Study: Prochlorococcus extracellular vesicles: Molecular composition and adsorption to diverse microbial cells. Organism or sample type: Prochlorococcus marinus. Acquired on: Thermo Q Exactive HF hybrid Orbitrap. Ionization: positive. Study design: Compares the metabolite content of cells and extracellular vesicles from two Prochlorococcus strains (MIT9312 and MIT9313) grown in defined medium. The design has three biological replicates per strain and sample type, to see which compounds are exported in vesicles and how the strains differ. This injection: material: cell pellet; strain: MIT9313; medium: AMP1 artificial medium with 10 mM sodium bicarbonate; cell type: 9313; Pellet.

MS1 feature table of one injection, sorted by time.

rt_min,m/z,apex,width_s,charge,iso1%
7.50,137.082,5.9e5,72,-,-
7.50,154.097,4.3e5,73,-,-
7.50,87.056,4.3e5,267,-,-
7.50,86.072,4.0e5,70,-,-
7.50,106.087,3.1e5,194,-,-
7.50,145.097,3.0e5,59,-,-
7.50,179.093,2.9e5,80,-,-
7.50,99.092,2.0e5,79,-,-
7.50,202.109,1.9e5,78,-,-
7.50,309.041,1.8e5,71,-,-
7.50,135.067,1.7e5,78,-,-
7.50,304.163,1.7e5,14,-,-
7.50,129.066,1.4e5,64,-,-
7.50,130.061,1.3e5,126,-,-
7.50,127.098,1.3e5,77,-,-
7.50,189.114,1.3e5,27,-,-
7.50,160.062,1.3e5,13,-,-
7.50,158.092,1.2e5,21,-,-
7.50,169.097,1.1e5,62,-,-
7.50,236.124,1.1e5,17,-,-
7.50,128.071,1.1e5,26,-,-
7.50,183.124,9.4e4,27,-,-
7.50,273.148,8.4e4,32,-,-
7.50,382.083,8.2e4,12,-,-
7.50,153.113,8.0e4,62,-,-
7.50,286.090,7.7e4,11,-,-
7.50,199.119,7.1e4,41,-,-
7.50,152.118,7.0e4,151,-,-
7.50,126.078,6.9e4,23,-,-
7.51,327.106,2.4e5,13,-,-
7.51,186.124,1.7e5,73,-,-
7.51,213.123,1.7e5,25,-,-
7.51,144.113,1.4e5,73,-,-
7.51,245.063,1.1e5,14,-,-
7.51,194.104,9.3e4,28,-,-
7.53,165.054,4.6e5,17,-,-
7.53,217.118,3.0e5,15,-,-
7.53,268.079,2.2e5,13,-,-
7.53,155.129,1.1e5,141,-,-
7.53,153.102,9.9e4,227,-,-
7.53,139.062,6.6e4,98,-,-
7.54,205.083,6.1e5,21,-,-
7.54,95.025,2.5e5,10,-,-
7.54,125.038,2.4e5,53,-,-
7.54,228.068,1.6e5,15,-,-
7.54,173.129,1.2e5,16,-,-
7.54,108.056,1.1e5,21,-,-
7.54,137.071,1.1e5,79,-,-
7.54,123.075,1.0e5,40,-,-
7.54,277.151,9.5e4,13,-,-
7.54,98.061,9.4e4,28,-,-
7.54,87.100,7.5e4,11,-,-
7.56,111.092,8.4e5,80,-,-
7.56,130.086,7.1e5,22,-,-
7.56,204.049,6.5e5,9,-,-
7.56,109.076,5.4e5,136,-,-
7.56,223.116,4.4e5,165,-,-
7.56,113.035,3.9e5,9,-,-
7.56,175.098,3.8e5,80,-,-
7.56,183.064,3.8e5,9,-,-
7.56,113.091,3.2e5,79,-,-
7.56,141.029,3.0e5,6,-,-
7.56,150.103,2.8e5,80,-,-
7.56,87.092,2.5e5,36,-,-
7.56,151.035,2.3e5,25,-,-
7.56,113.082,2.1e5,99,-,-
7.56,136.051,1.8e5,6,-,-
7.56,395.125,1.8e5,35,-,-
7.56,205.109,1.7e5,4,-,-
7.56,463.163,1.6e5,44,-,-
7.56,161.082,1.5e5,28,-,-
7.56,393.155,1.4e5,7,-,-
7.56,330.239,1.2e5,12,-,-
7.56,84.081,1.1e5,11,-,-
7.56,86.036,9.4e4,6,-,-
7.56,204.124,8.5e4,72,-,-
7.56,227.980,8.0e4,7,-,-
7.56,107.061,7.5e4,82,-,-
7.56,183.160,7.3e4,29,-,-
7.57,244.112,3.9e5,7,1,12
7.57,180.045,3.0e5,45,-,-
7.57,123.092,1.6e5,66,-,-
7.57,267.045,1.4e5,14,-,-
7.57,225.982,1.1e5,10,-,-
7.57,179.054,1.0e5,56,-,-
7.57,245.076,1.0e5,6,-,-
7.61,124.041,2.1e5,57,-,-
7.61,508.173,1.9e5,6,-,-
7.64,118.018,4.6e5,6,-,-
7.64,165.071,2.9e5,25,-,-
7.65,118.052,6.1e5,5,-,-
7.65,351.156,3.2e5,7,-,-
7.65,179.126,2.9e5,451,-,-
7.67,117.967,8.1e5,27,-,-
7.67,118.205,5.8e5,7,-,-
7.67,158.040,4.5e5,6,-,-
7.67,177.143,3.0e5,6,-,-
7.67,117.991,3.0e5,5,-,-
7.68,259.153,4.7e5,5,-,-
7.68,258.144,2.1e5,5,-,-
7.68,274.188,1.6e5,5,-,-
7.70,342.286,4.8e5,6,-,-
7.70,181.095,4.4e5,15,-,-
7.73,468.236,2.1e5,5,-,-
7.74,118.019,5.9e5,11,-,-
7.74,118.039,5.2e5,9,-,-
7.74,118.181,5.0e5,10,-,-
7.77,94.046,7.7e5,36,-,-
7.77,485.146,2.2e5,19,-,-
7.79,120.087,5.6e5,18,-,-
7.80,118.056,6.1e5,7,-,-
7.82,446.253,2.7e5,15,-,-
7.83,101.071,8.5e5,5,-,-
7.83,703.481,5.0e5,8,-,-
7.83,421.768,2.8e5,10,-,-
7.85,118.135,7.4e5,10,-,-
7.85,118.118,7.1e5,15,-,-
7.85,187.610,7.0e5,3,-,-
7.85,480.308,5.7e5,9,-,-
7.85,259.196,2.8e5,27,-,-
7.85,201.090,2.5e5,21,-,-
7.86,507.279,2.0e5,15,-,-
7.88,176.092,5.6e5,7,-,-
7.88,234.237,2.3e5,9,-,-
7.88,563.332,1.8e5,18,-,-
7.91,224.060,6.1e5,7,-,-
7.91,304.689,5.2e5,14,-,-
7.92,363.229,7.2e5,4,-,-
7.94,215.070,2.7e5,6,-,-
7.94,725.464,2.4e5,7,-,-
7.95,117.757,7.4e5,6,-,-
7.95,118.007,3.9e5,15,-,-
7.95,200.094,2.1e5,10,-,-
7.97,118.153,7.9e5,21,-,-
7.97,224.056,6.8e5,20,-,-
7.97,118.122,5.9e5,11,-,-
7.97,297.140,1.9e5,10,-,-
7.98,392.224,7.8e5,16,-,-
7.98,118.019,7.4e5,16,-,-
7.98,118.045,4.6e5,9,-,-
8.00,118.205,4.5e5,5,-,-
8.00,585.313,2.0e5,7,-,-
8.01,118.129,4.8e5,5,-,-
8.03,133.099,4.5e5,10,-,-
8.03,224.054,3.3e5,11,-,-
8.03,118.182,1.4e5,10,-,-
8.04,198.059,4.1e5,7,-,-
8.04,118.126,3.0e5,9,-,-
8.04,220.177,8.8e4,5,-,-
8.06,225.137,5.1e5,10,-,-
8.06,105.043,4.8e5,4,-,-
8.06,110.055,4.4e5,15,-,-
8.06,117.991,3.4e5,8,-,-
8.06,351.156,2.9e5,9,-,-
8.06,181.095,2.7e5,15,-,-
8.06,158.040,2.2e5,14,-,-
8.07,139.018,7.3e5,37,-,-
8.07,109.076,3.1e5,45,-,-
8.07,157.046,2.1e5,6,-,-
8.09,219.134,2.9e5,5,-,-
8.09,166.098,1.9e5,43,-,-
8.10,150.059,2.4e5,12,-,-
8.10,266.223,2.1e5,61,-,-
8.10,153.027,1.0e5,4,-,-
8.14,87.056,4.6e5,48,-,-
8.14,125.082,4.5e5,113,-,-
8.14,142.098,3.3e5,29,-,-
8.14,202.180,2.7e5,32,-,-
8.15,144.982,6.9e5,23,-,-
8.15,153.077,6.2e5,14,-,-
8.15,220.118,4.2e5,22,-,-
8.15,126.103,3.8e5,48,-,-
8.15,124.041,3.6e5,33,-,-
8.15,531.201,2.5e5,22,-,-
8.15,143.120,1.8e5,41,-,-
8.15,136.051,1.6e5,6,-,-
8.15,117.066,1.5e5,43,-,-
8.15,207.018,1.5e5,27,-,-
8.15,229.191,1.5e5,46,-,-
8.15,274.187,1.4e5,26,-,-
8.15,153.088,1.3e5,46,-,-
8.15,123.092,1.2e5,22,-,-
8.15,199.119,1.1e5,3,-,-
8.17,225.207,5.0e5,43,-,-
8.17,127.087,4.2e5,90,-,-
8.17,479.188,2.8e5,16,1,18
8.17,165.062,2.3e5,18,-,-
8.17,139.050,1.9e5,9,-,-
8.17,445.165,1.5e5,21,-,-
8.17,272.295,1.3e5,6,-,-
8.17,166.071,1.1e5,21,-,-
8.17,186.039,9.2e4,6,-,-
8.17,214.099,9.2e4,5,-,-
8.18,172.116,5.0e5,76,-,-
8.18,244.264,3.5e5,39,-,-
8.18,151.098,3.1e5,50,-,-
8.18,149.082,2.5e5,81,-,-
8.18,191.158,1.6e5,4,-,-
8.18,145.097,1.5e5,47,-,-
8.18,183.143,1.2e5,35,-,-
8.18,135.067,1.2e5,41,-,-
8.18,131.126,1.1e5,7,-,-
8.20,130.086,5.4e5,84,-,-
8.20,114.066,4.1e5,49,-,-
8.20,186.944,1.3e5,14,-,-
8.20,114.103,9.8e4,6,-,-
8.20,157.108,9.6e4,44,-,-
8.20,182.191,8.1e4,6,-,-
8.20,239.149,7.6e4,6,-,-
8.20,171.088,7.2e4,5,-,-
8.21,125.038,4.1e5,31,-,-
8.21,146.980,3.1e5,19,-,-
8.21,274.057,2.2e5,16,-,-
8.21,111.067,2.0e5,42,-,-
8.21,353.936,1.5e5,16,-,-
8.21,156.138,1.3e5,50,-,-
8.21,181.108,1.1e5,48,-,-
8.21,102.092,1.1e5,14,-,-
8.21,331.223,1.0e5,8,-,-
8.21,103.098,8.7e4,15,-,-
8.21,96.081,7.9e4,38,-,-
8.23,114.092,7.3e5,12,-,-
8.23,88.076,7.1e5,29,-,-
8.23,148.097,4.1e5,69,-,-
8.23,118.122,3.6e5,8,-,-
8.23,86.061,2.1e5,63,-,-
8.23,120.973,1.6e5,11,-,-
8.23,129.077,1.3e5,35,-,-
8.23,143.082,1.2e5,44,-,-
8.23,146.118,1.1e5,39,-,-
8.23,132.081,7.3e4,18,-,-
8.24,128.954,8.2e5,23,-,-
8.24,99.056,6.0e5,17,-,-
8.24,181.031,2.6e5,20,-,-
8.24,250.051,2.5e5,32,-,-
8.24,152.082,2.0e5,87,-,-
8.24,189.074,1.6e5,15,-,-
8.24,167.093,1.5e5,47,-,-
8.24,179.054,1.5e5,25,-,-
8.24,219.989,1.1e5,10,-,-
8.24,147.113,1.0e5,33,-,-
8.24,170.129,9.0e4,43,-,-
8.24,97.992,8.9e4,14,-,-
8.24,405.200,8.5e4,16,-,-
8.24,113.108,8.4e4,9,-,-
8.24,131.081,8.3e4,24,-,-
8.24,276.093,7.0e4,11,-,-
8.24,206.025,6.9e4,8,-,-
8.26,217.118,5.7e5,29,-,-
8.26,88.051,3.3e5,44,-,-
8.26,161.092,2.7e5,19,-,-
8.26,407.116,2.3e5,15,1,11
8.26,402.161,2.1e5,14,-,-
8.26,272.106,2.1e5,26,-,-
8.26,113.108,8.4e4,7,-,-
8.26,186.222,8.1e4,25,-,-
8.28,131.118,3.9e5,32,-,-
8.28,144.077,1.6e5,47,-,-
8.28,221.023,1.1e5,8,-,-
8.29,180.045,4.6e5,36,-,-
8.29,163.033,2.1e5,18,-,-
8.29,182.077,2.0e5,13,-,-
8.29,166.083,1.5e5,15,-,-
8.29,208.116,1.4e5,18,-,-
8.29,313.996,1.4e5,16,-,-
8.29,124.044,1.3e5,30,-,-
8.29,130.061,1.3e5,21,-,-
8.29,89.072,1.1e5,42,-,-
8.29,207.059,9.8e4,8,-,-
8.29,154.990,9.1e4,17,-,-
8.29,159.077,8.4e4,8,-,-
8.29,212.033,6.8e4,13,-,-
8.31,165.067,8.0e5,45,-,-
8.31,137.082,4.0e5,50,-,-
8.31,192.062,3.4e5,53,-,-
8.31,275.091,3.4e5,19,-,-
8.31,141.051,3.1e5,36,-,-
8.31,179.093,1.7e5,51,-,-
8.31,230.140,1.3e5,47,-,-
8.31,452.147,1.2e5,19,-,-
8.31,199.042,1.2e5,20,-,-
8.31,197.008,1.0e5,9,-,-
8.31,173.092,9.8e4,25,-,-
8.31,373.093,9.0e4,14,-,-
8.31,141.077,8.6e4,28,-,-
8.31,151.087,8.6e4,39,-,-
8.31,115.123,8.5e4,10,-,-
8.31,319.055,8.3e4,5,-,-
8.31,130.065,8.3e4,14,-,-
8.31,161.999,8.2e4,7,-,-
8.31,150.112,6.9e4,24,-,-
8.31,156.991,6.8e4,15,-,-
8.32,141.066,1.9e5,36,-,-
8.32,191.089,1.5e5,15,-,-
8.32,82.014,9.7e4,32,-,-
8.32,146.093,7.8e4,28,-,-
8.32,141.547,7.1e4,7,-,-
8.32,160.133,6.9e4,8,-,-
8.34,111.092,5.7e5,52,-,-
8.34,139.098,3.4e5,45,-,-
8.34,125.108,3.2e5,68,-,-
8.34,138.102,2.4e5,47,-,-
8.34,128.082,2.2e5,46,-,-
8.34,150.103,2.1e5,50,-,-
8.34,130.159,1.9e5,47,-,-
8.34,158.040,1.6e5,6,-,-
8.34,118.419,1.6e5,8,-,-
8.34,99.067,1.2e5,41,-,-
8.34,146.060,1.2e5,18,-,-
8.34,157.045,1.1e5,5,-,-
8.34,158.092,9.8e4,36,-,-
8.34,381.110,9.7e4,13,-,-
8.34,144.081,9.6e4,20,-,-
8.34,229.166,9.1e4,6,-,-
8.34,128.107,8.7e4,10,-,-
8.34,236.073,8.6e4,24,-,-
8.34,169.108,8.4e4,49,-,-
8.34,245.201,8.1e4,47,-,-
8.34,251.223,7.7e4,16,-,-
8.34,155.081,7.7e4,40,-,-
8.34,152.036,7.4e4,16,-,-
8.35,90.092,5.5e5,40,-,-
8.35,102.067,2.6e5,46,-,-
8.35,449.147,2.5e5,22,-,-
8.35,139.123,2.1e5,49,-,-
8.35,105.074,1.3e5,42,-,-
8.35,241.155,9.8e4,17,-,-
8.35,145.076,9.3e4,16,-,-
8.35,178.109,8.9e4,43,-,-
8.35,137.071,7.6e4,35,-,-
8.35,317.207,7.3e4,13,-,-
8.37,99.056,7.1e5,37,-,-
8.37,114.092,6.7e5,34,-,-
8.37,125.071,3.4e5,84,-,-
8.37,123.055,1.2e5,41,-,-
8.37,141.085,8.2e4,16,-,-
8.37,367.094,7.8e4,7,-,-
8.37,463.163,6.9e4,12,-,-
8.38,151.035,4.3e5,50,-,-
8.38,94.546,1.2e5,50,-,-
8.38,292.035,1.2e5,31,-,-
8.38,270.279,1.2e5,40,-,-
8.38,587.453,1.1e5,42,-,-
8.38,285.056,9.7e4,7,-,-
8.38,201.039,9.5e4,29,-,-
8.38,161.082,8.1e4,35,-,-
8.40,312.041,7.6e5,24,-,-
8.40,187.108,7.2e5,44,-,-
8.40,136.062,7.1e5,44,-,-
8.40,190.107,4.6e5,58,-,-
8.40,213.123,2.2e5,36,-,-
8.40,138.055,1.9e5,14,-,-
8.40,196.097,1.5e5,18,-,-
8.40,354.051,1.4e5,14,-,-
8.40,309.041,1.0e5,12,-,-
8.40,298.097,9.9e4,28,-,-
8.40,155.093,9.0e4,39,-,-
8.40,236.128,7.1e4,17,-,-
8.41,391.094,3.8e5,28,-,-
8.41,243.207,3.8e5,44,-,-
8.41,255.091,3.1e5,31,-,-
8.41,272.970,8.4e4,21,-,-
8.41,212.165,8.0e4,30,-,-
8.43,155.129,1.2e5,43,-,-
8.43,226.211,7.2e4,38,-,-
8.43,277.982,7.2e4,12,-,-
8.45,118.123,3.4e5,73,-,-
8.45,127.062,2.0e5,46,-,-
8.46,102.128,6.6e5,90,1,10
8.46,113.071,4.5e5,67,-,-
8.46,163.098,3.3e5,69,-,-
8.46,113.090,2.5e5,44,-,-
8.46,176.093,2.3e5,46,-,-
8.46,148.087,2.3e5,58,-,-
8.46,168.113,2.1e5,59,-,-
8.46,186.124,1.9e5,39,-,-
8.46,317.196,1.9e5,17,-,-
8.46,99.092,1.5e5,42,-,-
8.46,165.114,1.3e5,47,-,-
8.46,188.093,1.3e5,25,-,-
8.46,177.114,1.3e5,32,-,-
8.46,113.082,1.1e5,39,-,-
8.46,193.109,1.1e5,39,-,-
8.46,130.097,1.1e5,41,-,-
8.46,127.098,1.0e5,27,-,-
8.46,144.113,9.9e4,34,-,-
8.46,110.061,8.6e4,35,-,-
8.46,189.114,8.5e4,10,-,-
8.46,105.066,8.2e4,20,-,-
8.46,150.066,7.7e4,13,-,-
8.46,235.143,7.5e4,17,-,-
8.46,319.193,7.2e4,21,-,-
8.46,144.102,6.7e4,12,-,-
8.48,244.093,5.8e5,12,1,9
8.48,194.085,3.9e5,75,1,17
8.48,239.139,3.1e5,80,-,-
8.48,263.074,3.1e5,13,-,-
8.48,85.040,2.7e5,74,-,-
8.48,154.098,2.6e5,67,-,-
8.48,152.047,1.6e5,6,-,-
